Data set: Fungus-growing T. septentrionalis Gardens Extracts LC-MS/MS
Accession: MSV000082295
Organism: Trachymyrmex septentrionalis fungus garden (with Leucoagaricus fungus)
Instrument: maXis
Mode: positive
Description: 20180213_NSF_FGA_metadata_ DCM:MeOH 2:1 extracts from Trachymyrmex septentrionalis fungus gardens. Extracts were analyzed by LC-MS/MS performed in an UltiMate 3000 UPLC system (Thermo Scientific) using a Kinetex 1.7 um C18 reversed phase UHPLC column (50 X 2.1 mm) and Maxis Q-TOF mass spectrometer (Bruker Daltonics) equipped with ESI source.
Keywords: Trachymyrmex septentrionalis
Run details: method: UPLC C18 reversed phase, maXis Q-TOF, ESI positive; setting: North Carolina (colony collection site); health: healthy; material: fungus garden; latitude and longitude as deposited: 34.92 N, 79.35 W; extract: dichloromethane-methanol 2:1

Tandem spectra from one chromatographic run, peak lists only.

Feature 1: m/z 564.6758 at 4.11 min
Top [> 60 %]: 133.0845. High [25–60 %]: 177.1111. Mid [5–25 %]: 102.0648,133.0642,134.0834,135.0888,146.0908,147.9432,157.0847,239.1412,329.1740,355.0722,500.8241,541.6417.

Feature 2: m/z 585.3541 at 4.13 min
Top [> 60 %]: 133.0849. High [25–60 %]: 144.0770,177.1100,558.0176. Mid [5–25 %]: 117.0920,152.0517,154.0549,168.0977,176.0657,255.1616,274.1339,339.6600,481.2975,540.0271.

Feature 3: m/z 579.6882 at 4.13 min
Top [> 60 %]: 133.0842. High [25–60 %]: 177.1100,221.1392. Mid [5–25 %]: 113.0566,117.0935,169.0825,199.1217,216.0175,265.1595,296.6942,440.9782,448.9620,460.8694,462.7310.

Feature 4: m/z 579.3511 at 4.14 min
Top [> 60 %]: 133.0845,177.1110. Mid [5–25 %]: 102.0646,117.0860,124.0797,175.0941,178.1127,195.1000,221.1346,234.9301,279.0079,291.1070,443.0282,466.2152.

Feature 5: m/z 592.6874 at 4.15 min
Top [> 60 %]: 133.0820. High [25–60 %]: 124.0798,177.1098. Mid [5–25 %]: 102.0651,103.0720,131.0667,175.1049,207.0699,219.1226,312.0158,343.0534,348.9274,376.8343,567.2952.

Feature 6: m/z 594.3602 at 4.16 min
Top [> 60 %]: 133.0847. Mid [5–25 %]: 102.0666,111.0846,177.1105,218.0975,322.0932,338.1018,347.0304,349.1538,351.2228,380.1921,385.2368,395.8986,547.3265.

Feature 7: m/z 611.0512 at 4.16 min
Top [> 60 %]: 133.0848,177.1115. High [25–60 %]: 102.0678,146.1151,265.1623. Mid [5–25 %]: 124.0750,146.0921,149.1283,262.1216,267.1760,309.2030,403.0701,446.7551,537.3109.

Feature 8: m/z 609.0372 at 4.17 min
Top [> 60 %]: 133.0859. High [25–60 %]: 177.1097. Mid [5–25 %]: 102.0702,115.0750,131.0637,137.0819,147.0939,159.0996,176.1170,177.0777,188.1012,221.1400,272.1135,502.1166.

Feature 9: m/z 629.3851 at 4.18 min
Top [> 60 %]: 133.0831. High [25–60 %]: 177.1059. Mid [5–25 %]: 144.0845,175.0975,221.1415,243.1160,309.1938,391.1912,393.1671,418.9864,438.8883,441.2328,480.2069,626.0373.

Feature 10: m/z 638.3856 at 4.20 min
Top [> 60 %]: 602.0267. High [25–60 %]: 133.0837,177.1128. Mid [5–25 %]: 122.0658,175.0889,179.1230,194.9567,283.1674,284.8930,307.1662,330.9980,373.1872,566.9301,603.0104.

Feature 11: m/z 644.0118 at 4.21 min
Top [> 60 %]: 602.0212,644.0074. High [25–60 %]: 603.0310. Mid [5–25 %]: 125.9958,133.0863,204.9718,269.9285,453.0880,455.9906,518.0104,540.0090,582.9930,599.9535,639.9797.

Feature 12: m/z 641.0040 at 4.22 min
Top [> 60 %]: 602.0251. High [25–60 %]: 177.1102. Mid [5–25 %]: 133.0899,133.1236,134.0905,138.0286,245.1187,314.9411,345.0389,371.2368,415.2567,534.7589,603.0291,631.0049.

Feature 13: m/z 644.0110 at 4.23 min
Top [> 60 %]: 602.0262. Mid [5–25 %]: 124.0790,133.0837,168.8620,305.1629,310.0115,371.9670,393.9745,446.7660,456.9875,582.0016,597.9247,602.2574,639.9634.

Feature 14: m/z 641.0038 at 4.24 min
Top [> 60 %]: 602.0250. High [25–60 %]: 603.0216. Mid [5–25 %]: 134.0874,193.0624,222.1492,261.8781,346.9963,367.0253,394.9265,429.6681,540.0076,555.2367,620.0204,641.0004.

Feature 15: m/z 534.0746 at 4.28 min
Top [> 60 %]: 133.0860,177.1103. High [25–60 %]: 122.0660,131.0573,221.1373. Mid [5–25 %]: 100.9487,102.0665,136.0902,152.0603,172.8505,321.0236,347.1846,421.1180,473.2751.

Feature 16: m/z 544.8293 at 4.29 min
Top [> 60 %]: 133.0841. High [25–60 %]: 177.1091. Mid [5–25 %]: 103.0690,115.0733,124.0848,144.0723,146.0933,153.0572,221.1445,262.1219,265.1662,283.1707,391.1794,403.2104.

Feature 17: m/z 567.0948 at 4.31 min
Top [> 60 %]: 133.0850. Mid [5–25 %]: 117.0873,131.0686,135.1019,154.0476,168.1122,177.1129,189.0383,196.0903,199.0957,202.1201,214.0552,223.1666,265.1638.

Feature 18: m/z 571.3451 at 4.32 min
Top [> 60 %]: 133.0870,177.1115. Mid [5–25 %]: 124.0777,170.0302,175.0929,179.0244,188.1096,203.0731,239.1326,265.1618,313.2907,441.7445,481.2529,562.9673.

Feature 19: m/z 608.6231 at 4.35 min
Top [> 60 %]: 133.0840,144.0722,177.1122. High [25–60 %]: 124.0778,166.0862,178.1133,221.1374. Mid [5–25 %]: 197.0935,205.0901,244.1072,277.0469,283.1777,309.1920,592.6138.

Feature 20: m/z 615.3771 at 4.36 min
Top [> 60 %]: 133.0849. High [25–60 %]: 177.1104,210.1152,221.1375. Mid [5–25 %]: 115.0779,144.0748,146.0962,159.1002,174.0721,201.0446,249.7981,265.1608,283.1747,435.1947.

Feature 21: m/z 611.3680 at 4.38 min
Top [> 60 %]: 133.0829. High [25–60 %]: 177.1098. Mid [5–25 %]: 102.0589,134.0819,155.0975,168.1030,179.0277,188.1000,196.0906,309.1575,328.2014,349.9138,542.5900,584.9177.

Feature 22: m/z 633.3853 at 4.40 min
Top [> 60 %]: 177.1084. High [25–60 %]: 124.0806,133.0860,144.0746,146.0931. Mid [5–25 %]: 121.0426,122.9837,174.0766,177.1371,265.1586,298.1707,345.2258,569.3245,613.3475.

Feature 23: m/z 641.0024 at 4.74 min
Top [> 60 %]: 602.0259. High [25–60 %]: 133.0855. Mid [5–25 %]: 116.0688,131.0529,144.0727,146.0919,168.1050,177.1132,199.0969,221.1353,276.1546,498.0354,552.9124,582.0093.

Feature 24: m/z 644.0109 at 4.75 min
Top [> 60 %]: 133.0821,602.0206,644.0037. Mid [5–25 %]: 102.0631,111.0788,177.1622,239.1356,249.9662,259.9690,329.0896,517.9962,579.2979,603.0211,641.2733.

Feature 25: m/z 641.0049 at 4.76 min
Top [> 60 %]: 602.0232. High [25–60 %]: 177.1159,641.0025. Mid [5–25 %]: 116.0756,117.0849,124.0787,133.0848,246.9841,260.9462,355.2080,393.0948,463.8316,541.0400,603.0266.

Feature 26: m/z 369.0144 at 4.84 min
Top [> 60 %]: 200.9767,202.0990,282.9081,290.9799,298.9680,320.9838,329.1834. High [25–60 %]: 115.0794,172.1194,188.8198,313.9679,319.9877,323.0130,345.2030.

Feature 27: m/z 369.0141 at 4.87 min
Top [> 60 %]: 166.9710,247.0715,259.0215,270.9735,276.9944,280.9683,285.3040,289.0369,290.1225,290.9904,299.9803,303.0854,360.2549,366.2026.

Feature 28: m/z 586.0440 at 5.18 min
Top [> 60 %]: 558.0214. Mid [5–25 %]: 133.0647,140.0497,236.1585,246.9239,256.1660,305.1512,329.9601,389.9834,393.9894,400.9576,476.0061,549.0325,586.0410.

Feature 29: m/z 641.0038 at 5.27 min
Top [> 60 %]: 602.0279. High [25–60 %]: 641.0078. Mid [5–25 %]: 128.9552,166.0936,173.0190,173.0615,186.9935,214.1559,258.8501,308.9906,417.2663,588.1860,603.0290,626.3724.

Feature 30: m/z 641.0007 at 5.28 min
Top [> 60 %]: 602.0142. Mid [5–25 %]: 133.0851,177.0555,196.0991,249.0608,310.9839,314.9382,451.0188,485.1690,501.2682,519.9818,603.0085,638.0136,641.0018.

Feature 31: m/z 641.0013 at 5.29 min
Top [> 60 %]: 602.0178. Mid [5–25 %]: 142.0893,201.0284,256.8873,378.9547,458.9667,467.2994,495.9944,517.9916,539.9901,582.0370,590.9628,598.5667,641.0056.

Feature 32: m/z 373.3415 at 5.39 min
Top [> 60 %]: 100.9682,120.9725,186.9633,229.9218,247.9287,271.9283,313.9444. High [25–60 %]: 118.9791,136.9895,212.9146,291.9334,297.9870,331.9496,355.9457.

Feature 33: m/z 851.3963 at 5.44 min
Top [> 60 %]: 437.1900. High [25–60 %]: 438.2067. Mid [5–25 %]: 119.0866,155.1091,186.0083,191.0636,241.1104,357.1714,368.9568,405.0280,438.1317,439.1880,530.6412,810.9371.

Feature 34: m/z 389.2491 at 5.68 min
Top [> 60 %]: 389.2467. Mid [5–25 %]: 105.0656,149.0228,170.8549,175.0110,177.0453,194.9907,205.0152,215.0190,245.9298,269.9360,290.0494,330.9868,387.2506.

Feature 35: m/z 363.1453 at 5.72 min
Top [> 60 %]: 317.1456,335.1508. High [25–60 %]: 336.1537,353.1670. Mid [5–25 %]: 245.1197,261.1134,274.0737,303.1849,305.1477,318.1530,323.1486,326.6524,341.0666,353.1058.

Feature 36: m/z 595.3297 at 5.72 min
Top [> 60 %]: 335.1511. High [25–60 %]: 317.1401,353.1623. Mid [5–25 %]: 229.0294,261.0837,279.0934,318.1463,322.6920,341.0110,354.1450,539.2677,540.2949,542.9895,595.3215.

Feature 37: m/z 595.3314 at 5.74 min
Top [> 60 %]: 317.1401,335.1518. High [25–60 %]: 353.1623. Mid [5–25 %]: 318.1460,344.2078,351.7676,354.1447,355.1419,383.1500,401.1335,407.0759,409.1801,539.2510,595.3344.

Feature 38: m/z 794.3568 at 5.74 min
Top [> 60 %]: 794.3541. High [25–60 %]: 674.3134. Mid [5–25 %]: 205.1201,209.1401,219.1114,230.1144,264.1783,292.1996,317.1371,435.2398,614.2819,711.8983,729.9465,734.3241.

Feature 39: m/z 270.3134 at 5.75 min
Top [> 60 %]: 270.3132. High [25–60 %]: 158.1890. Low [≤ 5 %]: 160.1942,182.1236,199.9301,233.1277.

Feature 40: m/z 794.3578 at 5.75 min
Top [> 60 %]: 794.3587. High [25–60 %]: 674.3187,734.3326. Mid [5–25 %]: 99.9885,290.9645,292.2047,293.1981,311.9437,352.2189,434.2114,687.3532,691.0544,735.3436,736.3353.

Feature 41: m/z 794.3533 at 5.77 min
Top [> 60 %]: 794.3421. High [25–60 %]: 293.2025,734.3406. Mid [5–25 %]: 131.0837,141.1221,198.0298,292.0521,292.1983,352.2271,447.1367,540.0050,674.4392,675.3389,677.2601.

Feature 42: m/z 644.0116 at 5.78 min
Top [> 60 %]: 602.0264,644.0129. Mid [5–25 %]: 127.0027,242.1369,294.9034,298.1135,310.9836,325.1944,367.0576,499.9858,535.0047,538.8941,540.0295,639.9805.

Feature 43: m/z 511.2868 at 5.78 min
Top [> 60 %]: 511.2808. Mid [5–25 %]: 209.1160,215.1017,260.0848,281.7866,297.1348,333.1267,335.1463,345.0300,351.1316,354.9958,405.1358,451.2252,455.0682.

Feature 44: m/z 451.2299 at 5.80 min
Top [> 60 %]: 353.2437,451.2291. Mid [5–25 %]: 100.1123,176.1494,191.1381,204.1574,220.0939,259.1545,268.9933,297.1853,345.1010,354.2526,419.1795,449.2662.

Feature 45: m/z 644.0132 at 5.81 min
Top [> 60 %]: 602.0225. Mid [5–25 %]: 176.1401,259.0562,307.1048,331.9489,332.0249,335.1890,441.1397,517.9172,538.0286,541.0170,542.0016,582.0138,617.9785.

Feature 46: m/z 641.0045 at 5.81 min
Top [> 60 %]: 602.0255. High [25–60 %]: 603.0515,640.9968. Mid [5–25 %]: 111.0763,199.1724,270.9846,283.1747,357.2150,539.2636,555.7068,582.0051,601.0590,631.0379,638.8570.

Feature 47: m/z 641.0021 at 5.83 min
Top [> 60 %]: 602.0231. High [25–60 %]: 255.0659,341.2728,370.1957,425.0522,601.9505. Mid [5–25 %]: 151.0707,313.1134,355.1523,467.2310,518.0052,540.0032,563.0359,640.9952.

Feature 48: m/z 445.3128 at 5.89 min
Top [> 60 %]: 445.3123. Mid [5–25 %]: 100.9869,147.0766,173.0910,181.0334,191.0251,251.1871,259.0961,310.2818,315.9770,318.1206,320.9823,342.2428,402.4571.

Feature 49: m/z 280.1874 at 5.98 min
Top [> 60 %]: 224.1256. High [25–60 %]: 280.1888. Mid [5–25 %]: 195.0882,225.1317. Low [≤ 5 %]: 137.0949,138.0961,147.0754,149.0215,150.0919,152.1081,177.0072,182.1149,196.0912,250.1355.

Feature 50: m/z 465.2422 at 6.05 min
Top [> 60 %]: 465.2392. Mid [5–25 %]: 163.0467,236.8710,242.7835,254.0689,255.2043,302.1152,306.9219,337.1023,339.1878,384.1807,423.0877,424.2395.

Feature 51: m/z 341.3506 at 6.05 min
Top [> 60 %]: 324.3233,341.3481. High [25–60 %]: 103.1247. Mid [5–25 %]: 95.0782,109.0960,149.9744,184.8569,240.2424,247.1992,252.9124,256.2623,275.0626,280.8311,297.3197.

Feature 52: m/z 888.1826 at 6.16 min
Top [> 60 %]: 267.1575. High [25–60 %]: 644.0145. Mid [5–25 %]: 260.8316,270.1084,279.1602,285.1650,299.2740,360.8312,445.0233,485.0244,492.2618,556.4617,644.0833,644.9991.

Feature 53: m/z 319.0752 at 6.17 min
Top [> 60 %]: 155.0574. High [25–60 %]: 127.0538,128.0598. Mid [5–25 %]: 103.0488,145.0651,147.0259,147.1166,155.8278,156.0593,205.1383,223.1274,228.0480,255.2012,313.0873.

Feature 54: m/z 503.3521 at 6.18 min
Top [> 60 %]: 503.3543. Mid [5–25 %]: 176.9309,192.9398,216.9263,236.1449,257.0935,275.1433,294.1382,327.8499,334.0998,396.2490,397.1821,411.2169,463.1927.

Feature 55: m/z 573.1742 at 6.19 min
Top [> 60 %]: 573.1669. Mid [5–25 %]: 164.9032,180.0216,203.1797,248.9048,263.1102,266.8413,318.2127,331.9487,361.1117,428.0002,433.9065,447.0357,567.2661.

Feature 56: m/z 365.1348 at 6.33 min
Top [> 60 %]: 365.1311. Mid [5–25 %]: 95.0819,112.0934,123.1109,166.9851,195.1873,241.0360,243.0984,244.0890,265.2467,273.1483,288.8904,350.3372,351.3343.

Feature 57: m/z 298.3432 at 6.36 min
Top [> 60 %]: 298.3438. High [25–60 %]: 165.9771. Mid [5–25 %]: 135.0104,158.1871,159.1979,166.9848,186.2232,187.1099,187.2214,204.8808,215.0852,252.2763,267.0015,268.0107.

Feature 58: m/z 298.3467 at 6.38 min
Top [> 60 %]: 165.9771. High [25–60 %]: 298.3442. Mid [5–25 %]: 158.1947,166.9870,183.9906,186.2193,211.1499,267.0064. Low [≤ 5 %]: 138.9722,156.1798,177.9217,192.9779,225.0480,281.0613.

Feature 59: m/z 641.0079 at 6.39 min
Top [> 60 %]: 602.0248. High [25–60 %]: 641.0051. Mid [5–25 %]: 145.1002,146.0626,323.2853,333.1915,360.2568,383.3232,391.8389,451.1119,544.1334,554.2244,561.0826,603.0824.

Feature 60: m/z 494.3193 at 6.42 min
Top [> 60 %]: 353.3012. High [25–60 %]: 189.1241. Mid [5–25 %]: 137.1316,142.0219,177.0878,229.1763,234.1420,250.1104,276.1526,285.0866,301.0599,322.1647,354.3076,480.2803.

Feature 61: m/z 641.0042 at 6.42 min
Top [> 60 %]: 602.0219. High [25–60 %]: 190.1217,641.0038. Mid [5–25 %]: 115.0889,133.1035,311.0315,313.2794,323.2650,324.1483,335.1299,351.2891,352.2780,582.0161,615.9736.

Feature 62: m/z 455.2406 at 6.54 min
Top [> 60 %]: 135.1250,165.0875,176.0192,210.0681,218.1568,238.1402,434.1671. High [25–60 %]: 111.0424,174.0637,192.1057,201.0941,304.9549,347.0386,367.2614.

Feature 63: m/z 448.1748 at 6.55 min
Top [> 60 %]: 404.1875. Mid [5–25 %]: 131.1029,171.0833,175.0975,182.0794,232.0363,304.9953,335.1044,346.3119,359.1326,391.2395,391.2917,405.1923,406.1777.

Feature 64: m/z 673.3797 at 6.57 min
Top [> 60 %]: 155.0671,173.0814. High [25–60 %]: 111.0440,130.0563,211.1289,217.1099,255.1570,345.1498,401.2223,573.3037,673.3796. Mid [5–25 %]: 101.0629,256.1595,445.2345.

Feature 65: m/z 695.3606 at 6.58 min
Top [> 60 %]: 695.3605. Low [≤ 5 %]: 115.0854,117.0853,131.0678,199.0515,259.2402,277.1577,394.3058,407.1758,428.1376,448.1255,473.2641,528.3165,585.1927.

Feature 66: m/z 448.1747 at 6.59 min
Top [> 60 %]: 448.1738. High [25–60 %]: 404.1846. Mid [5–25 %]: 125.0539,184.0340,191.9797,203.1449,210.0619,212.0611,258.0706,262.1469,264.1989,315.1485,359.2511,383.1464.

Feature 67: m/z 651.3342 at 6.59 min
Top [> 60 %]: 651.3307. Mid [5–25 %]: 281.2410,315.1910,324.2575,338.2808,353.2012,355.2172,439.8451,481.3891,615.4287,648.8680. Low [≤ 5 %]: 259.2328,369.3107,373.0600.

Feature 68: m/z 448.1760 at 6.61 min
Top [> 60 %]: 404.1854,448.1715. Mid [5–25 %]: 106.0604,121.0259,173.0304,177.1585,192.0984,273.1360,284.1781,331.1654,335.2165,403.2405,405.1816,406.1824.

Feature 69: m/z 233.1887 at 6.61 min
Top [> 60 %]: 217.1571,233.1866. Mid [5–25 %]: 119.0869,161.0946,163.1090,175.1128,201.1264,203.1443,218.1606. Low [≤ 5 %]: 133.1014,145.0937,169.1129,177.1284,187.1126.

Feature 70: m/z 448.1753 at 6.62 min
Top [> 60 %]: 404.1856,448.1769. Mid [5–25 %]: 157.0034,163.0207,173.1320,185.1297,217.1240,232.0395,268.1874,384.1035,405.1849,406.1861,422.1974. Low [≤ 5 %]: 279.0658.

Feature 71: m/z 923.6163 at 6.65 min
Top [> 60 %]: 323.1967,341.2049. Mid [5–25 %]: 324.2021,342.2116,343.2131. Low [≤ 5 %]: 320.6918,325.2076,342.1491,342.1760,371.1773,448.1889,450.1804,564.0657,625.3487.

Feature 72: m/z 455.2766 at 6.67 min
Top [> 60 %]: 455.2731. High [25–60 %]: 393.1905. Mid [5–25 %]: 137.9613,155.0153,173.1281,193.0496,249.1294,256.0889,315.1696,323.2016,339.1599,375.1272,396.1419,421.1526.

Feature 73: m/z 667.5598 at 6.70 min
Top [> 60 %]: 622.0278. Mid [5–25 %]: 115.0848,333.2928,351.2990,352.2863,369.3071,558.0123,623.0334. Low [≤ 5 %]: 237.1504,320.0899,351.2579,369.1971,380.3097,665.3488.

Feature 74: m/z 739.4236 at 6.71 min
Top [> 60 %]: 739.4220. Mid [5–25 %]: 448.1828. Low [≤ 5 %]: 99.0788,191.1057,315.2410,323.1944,352.2842,383.2547,404.1526,411.2008,445.1852,601.1070,737.1261,737.5174.

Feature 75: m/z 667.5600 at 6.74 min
Top [> 60 %]: 622.0281. High [25–60 %]: 623.0268. Mid [5–25 %]: 115.0814,133.0914,138.0653,159.0758,163.1075,305.2953,333.2794,351.2945,369.1806,459.2741,539.9912,558.0154.

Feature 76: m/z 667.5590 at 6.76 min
Top [> 60 %]: 622.0267. High [25–60 %]: 623.0251. Mid [5–25 %]: 113.0645,115.0831,141.0606,305.1687,333.2936,351.2932,352.2859,353.2943,370.3077,558.0369,621.9200,664.4956.

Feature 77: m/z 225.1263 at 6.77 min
Top [> 60 %]: 128.0595,147.0768. High [25–60 %]: 107.0515,132.0542,148.0827,155.0611. Mid [5–25 %]: 103.0484,105.0661,116.0632,119.0835,127.0496,129.0644,130.9788,147.1076.

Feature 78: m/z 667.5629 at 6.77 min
Top [> 60 %]: 622.0402. Mid [5–25 %]: 112.0739,115.0828,116.0722,221.0716,257.1613,351.2999,352.2997,354.2870,421.9992,455.9815,476.0101,540.0067,623.0602.

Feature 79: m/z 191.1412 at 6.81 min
Top [> 60 %]: 191.1385. High [25–60 %]: 161.0928,175.1105. Mid [5–25 %]: 107.0462,121.0599,123.0744,132.0897,133.0430,145.0515,145.0645,147.0786,148.0832,149.0633,176.1133.

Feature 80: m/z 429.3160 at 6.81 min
Top [> 60 %]: 429.3165. Mid [5–25 %]: 174.1482,259.1153,299.0539,304.0758,310.2625,311.1946,327.1394,371.1583,377.1860,387.1966. Low [≤ 5 %]: 394.1977.

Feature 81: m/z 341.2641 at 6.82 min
Top [> 60 %]: 191.1407. High [25–60 %]: 341.2651. Mid [5–25 %]: 123.0871,135.0764,163.1122,192.1147,192.1463,197.8965,227.9724,241.1694,297.1282,309.1692,325.2167,327.2231.

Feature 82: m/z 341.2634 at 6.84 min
Top [> 60 %]: 191.1413. High [25–60 %]: 192.1426,341.2604. Mid [5–25 %]: 134.1026,150.0450,167.9879,191.1075,191.1835,249.0328,253.0850,256.2550,266.0822,325.2140,326.2210.

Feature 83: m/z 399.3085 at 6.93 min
Top [> 60 %]: 399.3063. Mid [5–25 %]: 99.9959,115.9533,176.1326,191.1784,193.0492,211.0541,223.0621,251.0619,280.0919,290.9312,368.8536,375.1607. Low [≤ 5 %]: 97.0610.

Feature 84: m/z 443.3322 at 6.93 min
Top [> 60 %]: 443.3360. Mid [5–25 %]: 121.0870,156.1094,319.1544. Low [≤ 5 %]: 159.0295,191.1272,277.1013,325.0574,339.0678,340.1671,359.1942,437.3320,438.1526,440.0783.

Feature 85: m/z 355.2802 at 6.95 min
Top [> 60 %]: 355.2791. High [25–60 %]: 133.0667. Mid [5–25 %]: 99.0606,102.9486,113.0779,117.0727,136.1093,141.1048,147.0842,149.0235,150.0328,154.0758,175.1124,277.1968.

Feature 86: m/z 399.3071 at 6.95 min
Top [> 60 %]: 399.3078. Mid [5–25 %]: 115.9589,133.9662,149.1306,178.0568,279.1588. Low [≤ 5 %]: 145.0973,165.9816,182.0233,225.0780,307.1120,328.9720,338.2005,340.8539.

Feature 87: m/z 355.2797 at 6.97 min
Top [> 60 %]: 355.2814. High [25–60 %]: 134.0724. Mid [5–25 %]: 97.9757,105.0780,117.9604,119.0656,147.0844,159.0782,163.0533,181.9875,230.9357,257.1587,295.2805,297.2106.

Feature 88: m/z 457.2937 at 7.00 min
Top [> 60 %]: 457.2923. Mid [5–25 %]: 163.1092,188.1125,190.1226,209.1180,212.0782,227.1528,238.9065,295.1682,307.0891,317.2042,337.2050,388.2451,440.1611.

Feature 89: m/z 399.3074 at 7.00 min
Top [> 60 %]: 399.3074. Mid [5–25 %]: 119.9514,125.0567,131.9668,133.9666,165.0883,271.9919,286.1027,289.2458,293.9465,358.1452,375.1562,397.2400. Low [≤ 5 %]: 107.9527.

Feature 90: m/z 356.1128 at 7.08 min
Top [> 60 %]: 133.0614,356.1087. High [25–60 %]: 105.0660,175.1090,300.0514. Mid [5–25 %]: 147.0781,148.0202,149.0285,179.9906,189.1227,190.1315,266.0638,308.1117,322.1157.

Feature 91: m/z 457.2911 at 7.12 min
Top [> 60 %]: 457.2895. Mid [5–25 %]: 151.0584,166.9778,395.1998. Low [≤ 5 %]: 106.0636,112.0457,137.0938,151.0767,183.0627,285.1512,293.1701,294.1722,345.1913,397.2787.
